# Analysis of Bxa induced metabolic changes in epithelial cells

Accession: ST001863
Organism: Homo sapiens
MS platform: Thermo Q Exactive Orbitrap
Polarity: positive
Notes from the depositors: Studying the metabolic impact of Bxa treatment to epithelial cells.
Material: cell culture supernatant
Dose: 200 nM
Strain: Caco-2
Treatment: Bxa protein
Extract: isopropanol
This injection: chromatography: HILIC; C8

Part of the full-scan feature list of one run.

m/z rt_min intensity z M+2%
139.112 1.73 1.8e4 - -
359.207 1.74 6.8e4 - -
341.196 1.74 5.4e4 1 -
381.189 1.74 4.1e4 - -
357.152 1.74 3.4e4 - -
368.389 1.74 2.9e4 - -
239.164 1.74 2.8e4 - -
271.115 1.74 2.3e4 - -
397.184 1.74 2.3e4 - -
364.197 1.74 2.2e4 - -
274.165 1.74 1.1e5 1 -
464.250 1.74 5.2e4 1 -
272.149 1.74 4.4e4 - -
703.708 1.74 3.4e4 1 -
199.133 1.74 1.9e4 - -
340.357 1.75 1.7e5 1 -
232.133 1.75 5.3e4 - -
261.110 1.75 5.2e4 - -
256.227 1.75 4.6e4 - -
272.222 1.75 3.4e4 - -
254.212 1.76 8.8e4 1 -
163.075 1.76 3.9e4 - -
403.200 1.76 2.4e4 - -
321.315 1.76 9.3e4 1 -
227.164 1.76 4.9e4 - -
367.202 1.76 4.3e4 - -
250.178 1.76 3.4e4 - -
84.586 1.76 2.9e4 - -
149.132 1.76 2.9e4 - -
84.585 1.76 2.9e4 - -
246.170 1.76 2.8e4 - -
75.075 1.76 2.5e4 - -
455.226 1.76 2.1e4 - -
415.212 1.76 2.1e4 - -
75.076 1.76 2.1e4 - -
275.258 1.76 1.9e4 - -
432.239 1.76 1.8e4 - -
125.096 1.76 1.7e4 - -
392.228 1.77 1.4e5 1 -
381.218 1.77 1.2e5 1 -
723.661 1.77 9.8e4 1 -
218.118 1.77 8.7e4 - -
211.169 1.77 7.3e4 - -
395.233 1.77 7.2e4 1 -
375.202 1.77 6.2e4 1 -
193.159 1.77 5.7e4 - -
181.159 1.77 5.6e4 - -
628.184 1.77 5.0e4 - -
673.661 1.77 4.0e4 1 -
192.151 1.77 3.8e4 - -
175.148 1.77 3.5e4 - -
170.154 1.77 3.0e4 - -
522.292 1.77 2.9e4 - -
109.101 1.77 2.8e4 - -
245.175 1.77 2.6e4 - -
266.173 1.77 2.5e4 - -
81.070 1.77 2.3e4 - -
221.175 1.77 2.2e4 - -
409.176 1.77 1.5e5 1 -
450.270 1.77 1.2e5 1 -
431.385 1.77 1.1e5 1 -
163.148 1.77 9.4e4 - -
209.177 1.77 6.0e4 - -
771.646 1.77 5.7e4 1 -
95.085 1.77 4.3e4 - -
368.316 1.77 3.5e4 - -
724.528 1.77 3.4e4 1 -
242.175 1.77 3.4e4 - -
419.228 1.77 3.0e4 - -
215.128 1.77 2.5e4 - -
267.207 1.77 2.2e4 - -
415.194 1.77 2.2e4 - -
477.231 1.77 2.2e4 - -
131.085 1.77 2.2e4 - -
107.085 1.77 2.2e4 - -
128.107 1.77 1.9e4 - -
147.117 1.77 1.8e4 - -
433.243 1.77 1.8e4 - -
508.276 1.77 1.7e4 - -
369.080 1.78 1.8e5 1 -
404.220 1.78 1.5e5 1 -
278.160 1.78 7.1e4 - -
250.165 1.78 6.7e4 - -
214.180 1.78 5.2e4 - -
450.234 1.78 5.1e4 - -
255.159 1.78 4.1e4 - -
508.312 1.78 4.0e4 - -
233.138 1.78 3.5e4 - -
121.101 1.78 2.6e4 - -
772.513 1.78 2.6e4 - -
224.165 1.78 2.5e4 - -
273.170 1.78 2.4e4 - -
125.060 1.78 2.2e4 - -
312.326 1.78 2.2e4 - -
261.243 1.78 1.9e4 - -
339.105 1.78 1.9e4 - -
310.311 1.78 9.1e4 1 -
334.311 1.78 6.1e4 1 -
97.065 1.78 6.0e4 - -
432.251 1.78 5.6e4 1 -
260.149 1.78 5.5e4 - -
320.207 1.78 5.1e4 - -
264.254 1.78 3.6e4 - -
107.070 1.78 3.4e4 - -
403.194 1.78 3.4e4 - -
356.280 1.78 3.1e4 - -
185.117 1.78 2.6e4 - -
243.123 1.78 2.1e4 - -
269.138 1.78 1.8e4 - -
135.117 1.78 1.8e4 - -
247.227 1.79 1.7e5 1 -
290.160 1.79 1.6e5 1 -
404.207 1.79 5.6e4 1 -
295.111 1.79 4.6e4 - -
332.280 1.79 3.7e4 - -
398.239 1.79 3.5e4 - -
213.112 1.79 3.0e4 - -
602.338 1.79 2.5e4 - -
295.115 1.79 2.3e4 - -
165.091 1.79 2.2e4 - -
392.315 1.79 2.2e4 - -
547.520 1.79 2.1e4 - -
317.123 1.79 2.1e4 - -
242.212 1.79 3.0e4 - -
478.198 1.80 3.4e4 - -
167.107 1.80 2.9e4 - -
266.001 1.81 1.5e5 - -
329.157 1.81 4.5e4 - -
378.358 1.81 2.7e4 - -
650.323 1.81 4.8e4 - -
381.149 1.81 2.0e4 - -
354.337 1.82 1.4e5 1 -
561.312 1.82 1.2e5 1 -
192.138 1.82 8.0e4 1 -
286.986 1.82 1.8e5 - -
281.035 1.82 1.4e5 - -
308.046 1.82 1.3e5 - -
256.003 1.82 1.0e5 - -
324.202 1.82 7.3e4 - -
74.096 1.82 3.6e4 - -
524.254 1.82 2.0e4 - -
347.316 1.82 1.9e4 - -
529.000 1.83 9.2e4 - -
280.999 1.83 4.8e4 - -
460.963 1.83 3.5e4 - -
364.343 1.83 3.4e4 - -
296.046 1.83 3.0e4 - -
338.093 1.83 7.8e4 - -
263.667 1.83 3.7e4 - -
266.349 1.83 3.6e4 - -
304.015 1.83 3.3e4 - -
264.739 1.83 3.0e4 - -
292.176 1.83 2.8e4 - -
389.115 1.83 2.5e4 - -
364.109 1.83 1.9e4 - -
269.035 1.83 1.8e4 - -
350.327 1.84 4.9e4 1 -
333.300 1.84 2.7e4 - -
173.453 1.84 2.0e4 - -
225.112 1.84 3.2e4 - -
422.151 1.84 2.8e4 - -
265.266 1.84 2.7e4 - -
264.742 1.84 1.9e4 - -
220.060 1.84 1.8e4 - -
436.255 1.85 1.4e5 1 -
336.202 1.85 1.2e5 1 -
247.154 1.85 5.0e4 - -
731.102 1.85 3.6e4 - -
277.201 1.85 2.3e4 - -
294.228 1.85 2.1e4 - -
240.087 1.85 2.1e4 - -
331.175 1.85 2.1e4 - -
158.154 1.85 1.7e5 1 -
336.311 1.85 8.6e4 1 -
348.202 1.85 6.8e4 - -
319.285 1.85 6.7e4 1 -
572.092 1.85 5.3e4 1 -
176.071 1.85 4.4e4 - -
173.154 1.85 3.6e4 - -
335.106 1.86 8.9e4 1 -
359.218 1.86 7.3e4 1 -
230.154 1.86 5.0e4 - -
266.232 1.86 2.2e4 - -
228.123 1.86 2.2e4 - -
426.133 1.86 2.1e4 - -
448.233 1.86 2.1e4 - -
464.431 1.86 1.8e4 - -
251.128 1.86 1.8e4 - -
377.046 1.87 1.9e5 1 4
495.992 1.87 7.8e4 1 -
255.123 1.87 3.3e4 - -
414.322 1.87 2.2e4 - -
245.138 1.87 1.9e4 - -
209.117 1.87 1.9e4 - -
88.765 1.87 1.7e4 - -
253.180 1.87 1.7e4 - -
308.280 1.87 6.6e4 - -
400.306 1.87 5.3e4 - -
409.180 1.87 2.9e4 - -
454.989 1.87 2.6e4 - -
393.020 1.87 2.5e4 - -
366.301 1.87 2.3e4 - -
206.139 1.87 2.1e4 - -
151.096 1.87 1.9e4 - -
291.253 1.88 6.9e4 1 -
141.091 1.88 3.9e4 - -
338.218 1.88 2.4e4 - -
255.113 1.88 2.4e4 - -
304.176 1.88 7.2e4 1 -
169.086 1.88 6.6e4 - -
238.165 1.88 5.5e4 - -
582.247 1.88 4.9e4 - -
225.149 1.88 4.7e4 - -
157.122 1.88 4.0e4 - -
227.128 1.88 3.9e4 - -
87.044 1.88 3.5e4 - -
406.244 1.88 3.3e4 - -
271.154 1.88 3.1e4 - -
631.277 1.88 2.9e4 1 -
296.207 1.88 2.9e4 - -
250.201 1.88 2.7e4 - -
179.107 1.88 2.6e4 - -
160.043 1.88 2.2e4 - -
306.155 1.88 2.0e4 - -
203.128 1.88 1.8e4 - -
123.080 1.89 1.4e5 - -
583.255 1.89 1.3e5 1 -
279.180 1.89 6.7e4 - -
205.143 1.89 6.0e4 - -
422.385 1.89 5.6e4 - -
401.229 1.89 4.9e4 - -
115.075 1.89 4.6e4 - -
611.250 1.89 3.0e4 - -
345.202 1.89 3.0e4 - -
287.149 1.89 3.0e4 - -
390.072 1.89 2.9e4 - -
382.244 1.89 2.7e4 - -
269.138 1.89 2.5e4 - -
139.075 1.89 2.5e4 - -
208.097 1.89 2.3e4 - -
200.201 1.89 2.3e4 - -
391.342 1.89 2.2e4 - -
291.217 1.89 2.2e4 - -
197.117 1.89 1.9e4 - -
353.117 1.89 1.8e4 - -
480.281 1.89 1.5e5 1 -
394.353 1.89 1.4e5 1 -
408.369 1.89 1.0e5 1 -
235.190 1.89 8.8e4 - -
315.134 1.89 7.9e4 1 -
256.227 1.89 7.3e4 - -
524.307 1.89 6.7e4 1 -
252.181 1.89 6.0e4 - -
257.100 1.89 5.5e4 - -
365.223 1.89 4.9e4 - -
211.133 1.89 4.6e4 - -
377.327 1.89 4.5e4 - -
363.311 1.89 4.5e4 - -
370.332 1.89 4.3e4 - -
222.170 1.89 4.2e4 - -
301.118 1.89 4.0e4 - -
267.159 1.89 3.5e4 - -
280.212 1.89 3.4e4 - -
484.191 1.89 3.2e4 - -
254.212 1.89 2.9e4 - -
645.292 1.89 2.7e4 - -
547.520 1.89 2.7e4 - -
153.091 1.89 2.7e4 - -
528.181 1.89 2.6e4 - -
155.107 1.89 2.6e4 - -
283.154 1.89 2.5e4 - -
301.090 1.89 2.3e4 - -
386.363 1.89 2.3e4 - -
350.218 1.89 2.2e4 - -
394.244 1.89 2.2e4 - -
280.264 1.89 2.0e4 - -
187.096 1.89 1.9e4 - -
468.245 1.89 1.9e4 - -
350.306 1.89 1.9e4 - -
131.070 1.89 1.9e4 - -
207.138 1.89 1.7e4 - -
512.416 1.90 1.5e5 1 -
468.390 1.90 1.4e5 1 -
380.338 1.90 1.4e5 1 -
235.118 1.90 1.3e5 1 -
424.364 1.90 1.3e5 1 -
258.207 1.90 1.2e5 - -
293.196 1.90 1.2e5 1 -
242.212 1.90 1.1e5 - -
540.448 1.90 1.0e5 1 -
496.421 1.90 9.2e4 1 -
353.048 1.90 8.9e4 - -
452.395 1.90 7.9e4 1 -
584.474 1.90 7.3e4 1 -
214.180 1.90 6.7e4 - -
181.026 1.90 6.6e4 - -
211.169 1.90 5.5e4 - -
351.207 1.90 4.8e4 - -
232.191 1.90 4.5e4 - -
193.159 1.90 4.4e4 - -
184.170 1.90 3.9e4 - -
252.144 1.90 3.8e4 - -
444.333 1.90 3.8e4 - -
200.164 1.90 3.7e4 - -
310.223 1.90 3.5e4 - -
172.170 1.90 3.1e4 - -
212.165 1.90 3.0e4 - -
195.088 1.90 2.7e4 - -
253.144 1.90 2.7e4 - -
466.411 1.90 2.7e4 - -
240.196 1.90 2.6e4 - -
333.145 1.90 2.6e4 - -
309.030 1.90 2.6e4 - -
279.093 1.90 2.6e4 - -
289.165 1.90 2.3e4 - -
175.148 1.90 2.3e4 - -
218.154 1.90 2.2e4 - -
302.269 1.90 2.2e4 - -
243.088 1.90 2.0e4 - -
568.333 1.90 2.0e4 - -
352.306 1.90 2.0e4 - -
194.081 1.90 1.9e4 - -
365.106 1.90 1.8e4 - -
199.096 1.90 1.7e4 - -
257.136 1.91 1.3e5 - -
556.443 1.91 1.2e5 - -
98.984 1.91 8.8e4 - -
178.086 1.91 5.9e4 - -
201.232 1.91 5.7e4 - -
127.015 1.91 5.0e4 - -
173.201 1.91 4.2e4 - -
173.081 1.91 3.5e4 - -
128.143 1.91 3.2e4 - -
399.028 1.91 2.9e4 - -
128.107 1.91 2.5e4 - -
458.348 1.91 2.3e4 - -
89.060 1.91 2.2e4 - -
232.170 1.91 2.2e4 - -
306.264 1.91 2.1e4 - -
163.133 1.91 1.3e5 - -
100.112 1.91 2.7e4 - -
637.306 1.92 3.9e4 - -
199.046 1.92 2.0e4 - -
369.352 1.92 2.2e4 1 -
230.047 1.93 4.6e4 - -
344.228 1.93 2.1e4 - -
196.067 1.93 1.9e4 - -
628.500 1.94 5.0e4 1 -
557.446 1.94 3.2e4 1 -
367.548 1.94 2.5e4 - -
215.093 1.95 1.5e5 1 5
229.141 1.95 6.9e4 1 -
131.107 1.95 6.6e4 - -
672.526 1.95 5.2e4 1 -
166.097 1.95 3.3e4 - -
212.074 1.95 2.7e4 - -
312.547 1.95 2.3e4 - -
557.053 1.95 2.1e4 - -
600.469 1.95 1.4e5 1 7
147.931 1.95 1.3e5 - -
263.184 1.95 1.2e5 - -
149.931 1.95 1.2e5 - -
188.958 1.95 8.4e4 - -
190.957 1.95 7.4e4 - -
339.049 1.95 6.2e4 - -
73.065 1.95 3.7e4 - -
216.085 1.96 6.1e4 - -
447.052 1.96 3.9e4 - -
141.000 1.96 3.2e4 - -
260.165 1.96 2.9e4 - -
417.556 1.96 2.6e4 - -
608.060 1.96 2.2e4 - -
658.511 1.96 1.5e5 1 11
445.056 1.96 4.0e4 - -
606.063 1.96 3.1e4 - -
158.027 1.97 1.1e5 - -
644.495 1.97 9.8e4 1 -
716.552 1.97 2.3e4 1 -
363.554 1.97 2.0e4 - -
300.202 1.97 1.9e4 - -
604.066 1.97 1.9e4 - -
554.058 1.97 1.6e5 1 39
550.064 1.97 9.0e4 - -
364.552 1.97 4.8e4 - -
549.065 1.97 2.8e4 - -
341.045 1.97 2.7e4 - -
718.023 1.97 2.4e4 - -
290.003 1.97 1.9e4 - -
342.045 1.98 1.9e5 - -
444.057 1.98 1.7e5 - -
393.051 1.98 1.5e5 - -
358.332 1.98 1.3e5 - -
389.057 1.98 6.0e4 - -
702.537 1.98 6.0e4 1 -
289.293 1.98 4.4e4 - -
79.451 1.98 2.5e4 - -
720.020 1.98 1.9e4 - -
79.452 1.98 1.8e4 - -
446.054 1.99 1.9e5 - -
391.054 1.99 1.5e5 - -
